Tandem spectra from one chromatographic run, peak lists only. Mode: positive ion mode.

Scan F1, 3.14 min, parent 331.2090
peak_mz = 331.2087 | rel = 100; peak_mz = 329.1994 | rel = 16; peak_mz = 149.0600 | rel = 10; peak_mz = 329.1574 | rel = 5; peak_mz = 286.0977 | rel = 3; peak_mz = 294.9425 | rel = 3; peak_mz = 295.0204 | rel = 3; peak_mz = 292.9287 | rel = 3; peak_mz = 314.3919 | rel = 3; peak_mz = 301.3382 | rel = 2.

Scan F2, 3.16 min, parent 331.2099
peak_mz = 331.2095 | rel = 100; peak_mz = 329.1963 | rel = 11; peak_mz = 81.0707 | rel = 3; peak_mz = 260.1106 | rel = 2; peak_mz = 131.9644 | rel = 2; peak_mz = 166.0380 | rel = 2; peak_mz = 230.9683 | rel = 2; peak_mz = 273.1661 | rel = 2; peak_mz = 281.0261 | rel = 2; peak_mz = 257.0568 | rel = 2.

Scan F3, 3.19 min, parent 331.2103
peak_mz = 331.2108 | rel = 100; peak_mz = 329.1907 | rel = 12; peak_mz = 149.0607 | rel = 6; peak_mz = 174.0946 | rel = 4; peak_mz = 299.9084 | rel = 4; peak_mz = 119.0517 | rel = 4; peak_mz = 102.0662 | rel = 3; peak_mz = 134.9485 | rel = 3; peak_mz = 215.0209 | rel = 3; peak_mz = 302.9458 | rel = 3.

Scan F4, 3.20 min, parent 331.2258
peak_mz = 149.0622 | rel = 100; peak_mz = 297.0742 | rel = 38; peak_mz = 248.9424 | rel = 37; peak_mz = 177.9830 | rel = 31; peak_mz = 230.9228 | rel = 30; peak_mz = 329.1912 | rel = 30; peak_mz = 151.0634 | rel = 27; peak_mz = 202.0973 | rel = 27; peak_mz = 286.9261 | rel = 27; peak_mz = 295.0619 | rel = 27.

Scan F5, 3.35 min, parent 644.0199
peak_mz = 644.0142 | rel = 100; peak_mz = 544.2957 | rel = 14; peak_mz = 472.8829 | rel = 14; peak_mz = 493.5228 | rel = 12; peak_mz = 629.3434 | rel = 12; peak_mz = 464.5673 | rel = 11; peak_mz = 576.4728 | rel = 11; peak_mz = 574.9385 | rel = 11; peak_mz = 270.9271 | rel = 10; peak_mz = 489.4594 | rel = 10.

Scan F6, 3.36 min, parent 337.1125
peak_mz = 309.9294 | rel = 100; peak_mz = 311.9247 | rel = 100; peak_mz = 234.0177 | rel = 94; peak_mz = 286.1275 | rel = 88; peak_mz = 175.0195 | rel = 85; peak_mz = 239.0580 | rel = 79; peak_mz = 332.1518 | rel = 79; peak_mz = 247.0859 | rel = 74; peak_mz = 292.9089 | rel = 74; peak_mz = 195.1056 | rel = 65.

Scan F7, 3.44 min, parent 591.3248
peak_mz = 343.1685 | rel = 100; peak_mz = 591.3201 | rel = 37; peak_mz = 344.1656 | rel = 27; peak_mz = 551.5309 | rel = 12; peak_mz = 399.4767 | rel = 11; peak_mz = 433.3741 | rel = 11; peak_mz = 297.9624 | rel = 11; peak_mz = 499.6109 | rel = 11; peak_mz = 78.1034 | rel = 10; peak_mz = 251.0006 | rel = 9.

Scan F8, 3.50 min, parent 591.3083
peak_mz = 343.1661 | rel = 100; peak_mz = 344.1667 | rel = 17; peak_mz = 505.4623 | rel = 13; peak_mz = 164.0696 | rel = 13; peak_mz = 543.8551 | rel = 13; peak_mz = 546.9559 | rel = 11; peak_mz = 485.9360 | rel = 11; peak_mz = 340.0296 | rel = 10; peak_mz = 528.1653 | rel = 10; peak_mz = 560.5874 | rel = 10.

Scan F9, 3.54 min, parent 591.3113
peak_mz = 343.1658 | rel = 100; peak_mz = 591.3188 | rel = 50; peak_mz = 344.1683 | rel = 22; peak_mz = 280.7663 | rel = 13; peak_mz = 533.9667 | rel = 12; peak_mz = 542.9546 | rel = 12; peak_mz = 196.1005 | rel = 11; peak_mz = 253.0713 | rel = 11; peak_mz = 360.0053 | rel = 11; peak_mz = 225.1408 | rel = 11.

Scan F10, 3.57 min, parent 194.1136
peak_mz = 183.0397 | rel = 100; peak_mz = 135.0480 | rel = 81; peak_mz = 192.0639 | rel = 60; peak_mz = 105.0748 | rel = 48; peak_mz = 135.0262 | rel = 48; peak_mz = 183.9818 | rel = 39; peak_mz = 136.0522 | rel = 34; peak_mz = 190.1264 | rel = 31; peak_mz = 191.0258 | rel = 31; peak_mz = 149.0221 | rel = 30.

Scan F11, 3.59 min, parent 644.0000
peak_mz = 419.2120 | rel = 100; peak_mz = 557.9240 | rel = 100; peak_mz = 635.9557 | rel = 93; peak_mz = 379.1042 | rel = 89; peak_mz = 141.0250 | rel = 69; peak_mz = 573.9426 | rel = 69; peak_mz = 174.0923 | rel = 67; peak_mz = 437.9652 | rel = 67; peak_mz = 202.0128 | rel = 64; peak_mz = 426.6572 | rel = 62.

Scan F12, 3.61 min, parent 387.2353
peak_mz = 387.2371 | rel = 100; peak_mz = 325.8360 | rel = 14; peak_mz = 247.0233 | rel = 11; peak_mz = 365.2805 | rel = 10; peak_mz = 136.9247 | rel = 10; peak_mz = 303.1497 | rel = 10; peak_mz = 290.9919 | rel = 9; peak_mz = 97.0678 | rel = 9; peak_mz = 157.0885 | rel = 9; peak_mz = 263.9539 | rel = 9.

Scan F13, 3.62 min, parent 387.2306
peak_mz = 387.2361 | rel = 100; peak_mz = 327.9882 | rel = 10; peak_mz = 382.7688 | rel = 10; peak_mz = 176.9353 | rel = 10; peak_mz = 318.3975 | rel = 9; peak_mz = 303.1760 | rel = 9; peak_mz = 229.9234 | rel = 8; peak_mz = 237.1032 | rel = 8; peak_mz = 274.9126 | rel = 8; peak_mz = 290.8966 | rel = 8.

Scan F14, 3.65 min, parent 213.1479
peak_mz = 213.1452 | rel = 100; peak_mz = 125.9869 | rel = 12; peak_mz = 202.8171 | rel = 10; peak_mz = 192.0714 | rel = 9; peak_mz = 197.1245 | rel = 8; peak_mz = 201.9132 | rel = 8; peak_mz = 194.0742 | rel = 7; peak_mz = 150.0596 | rel = 7; peak_mz = 136.9286 | rel = 7; peak_mz = 147.0230 | rel = 5.

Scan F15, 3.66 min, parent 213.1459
peak_mz = 213.1452 | rel = 100; peak_mz = 162.0061 | rel = 21; peak_mz = 144.0001 | rel = 19; peak_mz = 125.9894 | rel = 17; peak_mz = 191.0457 | rel = 11; peak_mz = 154.9978 | rel = 9; peak_mz = 184.9653 | rel = 9; peak_mz = 84.9593 | rel = 8; peak_mz = 198.1908 | rel = 8; peak_mz = 191.9418 | rel = 7.

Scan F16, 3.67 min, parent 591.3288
peak_mz = 343.1676 | rel = 100; peak_mz = 344.1650 | rel = 27; peak_mz = 449.9557 | rel = 8; peak_mz = 211.1145 | rel = 8; peak_mz = 500.2720 | rel = 8; peak_mz = 345.1703 | rel = 8; peak_mz = 466.2395 | rel = 7; peak_mz = 524.4520 | rel = 7; peak_mz = 589.2824 | rel = 7; peak_mz = 547.0018 | rel = 7.

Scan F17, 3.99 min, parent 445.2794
peak_mz = 445.2745 | rel = 100; peak_mz = 443.3385 | rel = 9; peak_mz = 326.9984 | rel = 9; peak_mz = 433.4936 | rel = 9; peak_mz = 197.0101 | rel = 9; peak_mz = 391.0600 | rel = 9; peak_mz = 420.0622 | rel = 8; peak_mz = 175.1276 | rel = 7; peak_mz = 296.0101 | rel = 7; peak_mz = 389.1987 | rel = 7.

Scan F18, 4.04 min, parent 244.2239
peak_mz = 226.2176 | rel = 100; peak_mz = 201.0072 | rel = 40; peak_mz = 140.9992 | rel = 38; peak_mz = 161.9823 | rel = 34; peak_mz = 211.1051 | rel = 32; peak_mz = 88.0716 | rel = 30; peak_mz = 175.0247 | rel = 30; peak_mz = 123.0797 | rel = 29; peak_mz = 127.0389 | rel = 28; peak_mz = 185.0857 | rel = 28.

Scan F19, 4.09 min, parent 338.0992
peak_mz = 208.0516 | rel = 100; peak_mz = 328.1858 | rel = 77; peak_mz = 306.9744 | rel = 74; peak_mz = 250.1052 | rel = 72; peak_mz = 74.9336 | rel = 65; peak_mz = 314.9903 | rel = 60; peak_mz = 159.1147 | rel = 56; peak_mz = 206.9922 | rel = 53; peak_mz = 265.9549 | rel = 53; peak_mz = 321.2097 | rel = 53.

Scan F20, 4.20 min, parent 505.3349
peak_mz = 505.3414 | rel = 100; peak_mz = 214.9933 | rel = 13; peak_mz = 189.9695 | rel = 13; peak_mz = 397.0482 | rel = 12; peak_mz = 395.8547 | rel = 11; peak_mz = 465.9906 | rel = 11; peak_mz = 454.0497 | rel = 11; peak_mz = 456.8776 | rel = 11; peak_mz = 221.9476 | rel = 10; peak_mz = 353.1479 | rel = 10.

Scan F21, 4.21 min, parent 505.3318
peak_mz = 505.3376 | rel = 100; peak_mz = 413.3969 | rel = 13; peak_mz = 475.9704 | rel = 11; peak_mz = 462.5280 | rel = 10; peak_mz = 393.9537 | rel = 9; peak_mz = 475.2024 | rel = 9; peak_mz = 403.4297 | rel = 9; peak_mz = 423.8689 | rel = 9; peak_mz = 162.0574 | rel = 8; peak_mz = 219.9241 | rel = 8.

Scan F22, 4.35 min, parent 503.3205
peak_mz = 503.3214 | rel = 100; peak_mz = 444.1046 | rel = 16; peak_mz = 198.1557 | rel = 12; peak_mz = 329.6641 | rel = 12; peak_mz = 480.9366 | rel = 11; peak_mz = 228.1235 | rel = 10; peak_mz = 254.9466 | rel = 10; peak_mz = 462.9825 | rel = 9; peak_mz = 499.2681 | rel = 9; peak_mz = 434.9409 | rel = 9.

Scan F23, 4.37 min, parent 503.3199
peak_mz = 503.3219 | rel = 100; peak_mz = 175.0541 | rel = 10; peak_mz = 373.1370 | rel = 9; peak_mz = 193.1526 | rel = 9; peak_mz = 459.9696 | rel = 9; peak_mz = 197.9907 | rel = 8; peak_mz = 136.0697 | rel = 8; peak_mz = 329.7486 | rel = 8; peak_mz = 366.9647 | rel = 8; peak_mz = 380.6668 | rel = 8.

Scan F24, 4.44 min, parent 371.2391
peak_mz = 371.2429 | rel = 100; peak_mz = 342.0189 | rel = 13; peak_mz = 369.3463 | rel = 12; peak_mz = 171.0019 | rel = 10; peak_mz = 360.9891 | rel = 10; peak_mz = 336.1002 | rel = 10; peak_mz = 336.8449 | rel = 10; peak_mz = 348.7358 | rel = 10; peak_mz = 329.1873 | rel = 9; peak_mz = 152.0212 | rel = 9.

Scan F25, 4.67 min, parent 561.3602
peak_mz = 561.3596 | rel = 100; peak_mz = 349.2570 | rel = 12; peak_mz = 206.0125 | rel = 11; peak_mz = 233.0759 | rel = 10; peak_mz = 310.0325 | rel = 10; peak_mz = 547.7059 | rel = 10; peak_mz = 294.9007 | rel = 10; peak_mz = 494.4465 | rel = 10; peak_mz = 319.0007 | rel = 9; peak_mz = 258.9998 | rel = 9.

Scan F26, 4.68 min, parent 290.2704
peak_mz = 290.2721 | rel = 100; peak_mz = 242.2514 | rel = 20; peak_mz = 235.9752 | rel = 9; peak_mz = 117.9987 | rel = 8; peak_mz = 84.9571 | rel = 7; peak_mz = 88.0388 | rel = 7; peak_mz = 243.9947 | rel = 7; peak_mz = 256.9760 | rel = 7; peak_mz = 168.9610 | rel = 6; peak_mz = 271.1624 | rel = 6.

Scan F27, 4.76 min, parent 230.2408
peak_mz = 173.0590 | rel = 100; peak_mz = 212.2336 | rel = 100; peak_mz = 164.9457 | rel = 78; peak_mz = 134.0144 | rel = 53; peak_mz = 187.0271 | rel = 50; peak_mz = 189.1166 | rel = 50; peak_mz = 204.8811 | rel = 50.

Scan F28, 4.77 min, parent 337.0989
peak_mz = 161.0082 | rel = 100; peak_mz = 329.0356 | rel = 44; peak_mz = 335.2185 | rel = 44; peak_mz = 185.0171 | rel = 38; peak_mz = 112.9964 | rel = 36; peak_mz = 148.1248 | rel = 36; peak_mz = 304.9742 | rel = 36; peak_mz = 331.2156 | rel = 36; peak_mz = 265.1382 | rel = 34; peak_mz = 271.9445 | rel = 34.

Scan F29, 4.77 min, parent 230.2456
peak_mz = 230.2485 | rel = 100; peak_mz = 199.2003 | rel = 11; peak_mz = 138.0687 | rel = 10; peak_mz = 198.1358 | rel = 9; peak_mz = 218.0674 | rel = 8; peak_mz = 116.0002 | rel = 7; peak_mz = 195.9813 | rel = 7; peak_mz = 198.0888 | rel = 6; peak_mz = 193.0364 | rel = 5; peak_mz = 172.9195 | rel = 5.

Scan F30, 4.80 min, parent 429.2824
peak_mz = 429.2825 | rel = 100; peak_mz = 370.3891 | rel = 12; peak_mz = 366.7100 | rel = 11; peak_mz = 298.9849 | rel = 11; peak_mz = 374.0167 | rel = 10; peak_mz = 315.3488 | rel = 8; peak_mz = 81.0278 | rel = 7; peak_mz = 361.8916 | rel = 7; peak_mz = 370.9136 | rel = 7; peak_mz = 331.1051 | rel = 7.

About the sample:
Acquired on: impact
Method: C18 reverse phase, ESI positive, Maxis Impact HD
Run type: blank
Study: Malawi Legume Study
Tags: Stool, metabolomics
